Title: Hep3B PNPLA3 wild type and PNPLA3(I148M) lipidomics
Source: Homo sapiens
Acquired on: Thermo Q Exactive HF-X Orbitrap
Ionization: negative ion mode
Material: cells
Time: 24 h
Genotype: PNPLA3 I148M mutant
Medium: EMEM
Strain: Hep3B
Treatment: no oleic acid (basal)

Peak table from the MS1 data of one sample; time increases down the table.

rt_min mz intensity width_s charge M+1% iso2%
23.35 411.3844 1.4e5 158 1 31 -
23.35 248.9450 9.1e4 13 - - -
23.35 685.5884 7.7e4 59 1 41 -
23.35 761.6045 5.9e4 31 - - -
23.35 216.9806 4.7e4 13 - - -
23.35 543.4445 4.6e4 11 - - -
23.35 295.9506 4.6e4 6 - - -
23.35 705.7131 4.2e4 75 - - -
23.35 650.6541 3.7e4 31 - - -
23.37 425.4001 2.4e5 203 1 28 -
23.37 702.5874 1.6e5 188 1 40 -
23.37 639.5942 1.3e5 187 - - -
23.37 485.4198 1.1e5 187 - - -
23.37 248.8870 8.4e4 7 - - -
23.37 250.1087 4.3e4 5 - - -
23.37 542.4866 4.2e4 82 - - -
23.37 484.4452 4.0e4 21 - - -
23.37 740.8472 4.0e4 17 - - -
23.38 440.4191 8.8e4 89 - - -
23.38 248.9482 7.0e4 12 - - -
23.38 599.5076 4.3e4 58 - - -
23.38 625.5779 4.3e4 31 - - -
23.38 465.4310 3.7e4 17 - - -
23.38 330.0360 3.7e4 28 - - -
23.40 731.6224 2.6e5 176 - - -
23.41 482.3357 3.8e4 27 - - -
23.43 497.4395 4.5e4 63 - - -
23.43 714.8440 4.2e4 61 - - -
23.53 1097.8595 4.3e4 25 - - -
23.56 823.6241 4.2e4 15 - - -
23.58 557.5030 3.7e4 35 - - -
23.58 770.9610 3.6e4 21 - - -
23.62 315.2541 4.6e4 11 - - -
23.65 793.6292 3.3e5 98 - - -
23.65 541.4846 9.5e4 155 - - -
23.65 668.6266 5.6e4 99 - - -
23.65 204.0410 3.6e4 23 - - -
23.68 500.4387 1.2e5 187 - - -
23.68 584.5339 1.2e5 186 - - -
23.71 758.6500 5.8e4 17 - - -
23.73 727.6484 8.8e4 172 - - -
23.73 841.6276 4.7e4 96 - - -
23.73 691.5555 3.9e4 16 - - -
23.73 303.9135 3.6e4 34 - - -
23.74 687.4850 4.2e4 33 - - -
23.74 1018.8408 3.7e4 54 1 77 -
23.76 1011.8710 1.1e5 151 - - -
23.78 815.6043 1.8e5 99 - - -
23.78 738.5830 6.6e4 131 - - -
23.79 713.5377 4.4e4 82 - - -
23.80 715.6130 9.7e4 165 - - -
23.80 742.6321 6.5e4 58 - - -
23.88 1079.8580 4.0e4 87 - - -
23.90 794.6326 1.7e5 98 1 27 -
23.90 1029.8726 1.1e5 154 1 31 -
23.93 677.5435 5.8e4 65 - - -
23.96 248.8900 5.2e4 23 - - -
23.96 741.5692 4.5e4 38 - - -
23.97 743.6327 5.0e4 65 - - -
23.99 581.5278 1.4e5 139 - - -
23.99 757.6464 9.8e4 156 - - -
23.99 214.3900 7.3e4 63 - - -
23.99 471.3871 3.9e4 146 - - -
24.02 611.5626 2.0e5 156 - - -
24.02 248.9450 6.3e4 19 - - -
24.02 248.9485 4.7e4 13 - - -
24.02 514.4549 4.7e4 15 - - -
24.02 711.6540 4.0e4 122 - - -
24.03 727.6004 1.2e5 174 - - -
24.03 248.8860 5.7e4 41 - - -
24.03 659.4540 5.2e4 24 - - -
24.03 296.8927 3.8e4 8 - - -
24.05 583.5309 2.6e5 186 - - -
24.05 713.6204 1.8e5 180 - - -
24.05 556.5020 1.6e5 185 - - -
24.05 597.5469 5.4e4 26 - - -
24.05 486.4228 4.1e4 124 - - -
24.05 250.1092 4.1e4 70 - - -
24.05 686.5918 3.7e4 48 - - -
24.05 497.4581 3.6e4 85 - - -
24.06 621.4754 5.6e4 15 - - -
24.09 736.5853 1.6e5 158 - - -
24.09 553.5021 3.9e4 129 - - -
24.11 629.4431 5.3e4 18 - - -
24.12 774.6442 4.2e4 94 - - -
24.14 811.5819 1.2e5 58 - - -
24.14 1007.8975 5.6e4 19 1 68 -
24.14 571.4760 4.9e4 28 - - -
24.14 810.9099 4.1e4 40 - - -
24.14 796.5907 3.7e4 94 - - -
24.15 720.5900 6.7e4 102 - - -
24.15 1142.8464 3.9e4 11 - - -
24.17 383.3531 6.2e4 125 - - -
24.18 640.5953 6.5e4 165 - - -
24.21 685.5059 5.9e4 57 - - -
24.23 513.4334 5.2e4 35 - - -
24.23 816.6071 4.1e4 61 - - -
24.23 823.6234 4.0e4 60 - - -
24.24 769.5703 1.5e5 99 - - -
24.24 795.5877 5.8e4 61 - - -
24.24 723.6858 5.5e4 64 - - -
24.24 625.5783 3.8e4 43 - - -
24.26 529.4716 4.2e4 48 - - -
24.27 214.3872 6.1e4 7 - - -
24.27 773.6417 6.0e4 120 - - -
24.27 693.6522 3.9e4 30 - - -
24.29 701.5841 3.3e5 181 - - -
24.29 249.0298 4.2e4 12 - - -
24.30 710.6498 1.5e5 187 - - -
24.30 1012.8746 7.7e4 63 - - -
24.30 271.2280 4.8e4 37 - - -
24.32 1028.8694 2.6e5 195 - - -
24.32 249.0345 5.6e4 34 - - -
24.32 608.6070 3.8e4 11 - - -
24.33 248.9450 6.3e4 19 - - -
24.33 681.6154 5.8e4 16 - - -
24.35 552.5444 5.4e4 82 - - -
24.35 696.6581 4.4e4 153 - - -
24.35 277.1445 4.3e4 68 - - -
24.36 297.1620 4.0e4 110 - - -
24.36 1079.8585 3.9e4 42 - - -
24.38 612.5649 9.1e4 157 - - -
24.38 248.8889 5.1e4 41 - - -
24.38 688.9571 4.1e4 82 - - -
24.42 737.5805 1.3e5 165 - - -
24.45 825.6326 4.9e4 112 - - -
24.45 299.9797 4.2e4 61 - - -
24.47 719.5866 1.4e5 155 - - -
24.48 265.1479 4.7e4 25 - - -
24.50 457.3884 8.1e4 186 - - -
24.50 525.4707 4.1e4 34 - - -
24.51 799.6096 1.3e5 99 - - -
24.53 812.5852 5.6e4 58 - - -
24.54 716.6166 6.1e4 48 - - -
24.54 1044.8568 4.3e4 93 - - -
24.54 593.4437 3.6e4 6 - - -
24.56 721.5860 5.4e4 31 - - -
24.56 723.6266 3.7e4 38 - - -
24.57 213.9105 4.9e4 66 - - -
24.59 695.6553 7.8e4 51 - - -
24.59 658.4778 4.7e4 89 - - -
24.60 528.4701 1.9e5 157 - - -
24.62 816.6078 4.2e4 12 - - -
24.63 735.5819 3.3e5 185 - - -
24.65 763.6044 1.4e5 97 1 32 -
24.65 667.6251 9.5e4 186 - - -
24.65 1017.8369 5.1e4 49 - - -
24.65 1080.8616 3.6e4 25 - - -
24.66 777.6340 1.4e5 98 - - -
24.66 1095.8533 1.2e5 98 - - -
24.68 657.4745 8.0e4 61 - - -
24.68 313.2385 5.6e4 23 - - -
24.68 248.8908 4.1e4 9 - - -
24.69 741.5692 3.9e4 38 - - -
24.71 244.9005 1.3e5 194 - - -
24.71 480.1636 7.9e4 52 - - -
24.72 1027.8662 3.3e5 227 - - -
24.72 778.6373 7.0e4 41 - - -
24.72 227.9815 5.5e4 103 - - -
24.72 1142.8455 3.9e4 30 - - -
24.74 861.5925 8.9e4 97 - - -
24.75 1096.8568 1.1e5 39 - - -
24.78 248.8854 4.0e4 24 - - -
24.81 1141.8428 5.1e4 27 - - -
24.81 485.1649 4.6e4 50 - - -
24.86 770.5742 8.1e4 98 - - -
24.86 686.5920 4.7e4 13 - - -
24.87 748.6188 7.8e4 153 - - -
24.89 859.5877 3.5e5 97 1 67 -
24.89 482.1654 4.7e4 18 - - -
24.92 762.6010 2.8e5 155 - - -
24.92 248.9450 5.4e4 6 - - -
24.92 753.5751 3.6e4 20 - - -
24.93 839.6187 9.3e4 100 1 69 -
24.93 248.8902 4.4e4 14 - - -
24.95 481.1618 1.9e5 65 - - -
24.95 479.1613 1.5e5 53 - - -
24.95 478.1632 7.6e4 26 - - -
24.95 249.0310 4.5e4 36 - - -
24.96 214.3919 6.6e4 10 - - -
24.98 477.1612 9.4e4 53 - - -
24.98 781.6078 7.0e4 72 - - -
24.99 815.5629 4.4e4 100 - - -
25.00 843.5927 2.7e5 43 1 49 21
25.00 232.9300 1.4e5 10 - - -
25.02 236.9299 3.2e5 6 - - -
25.02 204.9399 2.3e5 8 - - -
25.02 233.9303 2.2e5 8 - - -
25.02 234.9292 2.0e5 5 - - -
25.02 724.8731 1.9e5 5 - - -
25.02 230.9314 1.9e5 5 - - -
25.02 202.9392 1.6e5 6 - - -
25.02 238.9318 1.6e5 8 - - -
25.02 792.8604 1.2e5 5 - - -
25.02 288.1400 1.1e5 11 1 16 -
25.02 206.9420 9.6e4 5 - - -
25.02 203.9406 8.7e4 10 - - -
25.02 860.8481 6.8e4 5 - - -
25.02 640.9117 5.0e4 22 - - -
25.02 201.9403 4.2e4 4 - - -
